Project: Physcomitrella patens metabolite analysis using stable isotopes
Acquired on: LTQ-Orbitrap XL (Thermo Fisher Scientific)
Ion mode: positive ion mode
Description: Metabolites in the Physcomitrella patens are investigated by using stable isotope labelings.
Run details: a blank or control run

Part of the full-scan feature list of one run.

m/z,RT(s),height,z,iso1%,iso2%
186.952,1716,5.6e3,-,-,-
186.961,1716,4.9e3,-,-,-
127.506,1718,2.1e4,-,-,-
432.308,1721,1.4e4,-,-,-
460.303,1723,1.7e4,-,-,-
110.522,1731,1.1e4,-,-,-
273.170,1731,6.3e3,-,-,-
274.201,1738,6.8e3,-,-,-
320.207,1743,8.9e3,-,-,-
232.191,1745,6.3e3,-,-,-
309.206,1751,6.6e3,-,-,-
275.233,1753,1.2e4,-,-,-
443.296,1756,1.8e4,-,-,-
212.164,1756,1.8e4,-,-,-
318.227,1756,8.5e3,-,-,-
471.256,1758,6.9e3,-,-,-
110.522,1773,1.2e4,-,-,-
112.018,1783,3.2e4,-,-,-
473.253,1783,1.2e4,-,-,-
149.956,1783,7.0e3,-,-,-
471.227,1783,6.1e3,-,-,-
228.986,1783,5.3e3,-,-,-
303.884,1786,8.8e3,-,-,-
368.128,1786,8.6e3,-,-,-
332.207,1786,7.7e3,-,-,-
211.133,1788,5.8e3,-,-,-
368.228,1793,5.5e3,-,-,-
257.222,1795,2.6e4,-,-,-
183.988,1798,6.0e3,-,-,-
338.217,1798,5.8e3,-,-,-
200.164,1798,5.5e3,-,-,-
197.679,1798,4.9e3,-,-,-
293.196,1805,6.8e3,-,-,-
216.196,1808,2.7e4,-,-,-
310.222,1808,5.9e3,-,-,-
110.522,1815,1.3e4,-,-,-
215.128,1817,5.2e3,-,-,-
183.988,1817,5.0e3,-,-,-
473.253,1820,1.1e4,-,-,-
232.154,1820,5.2e3,-,-,-
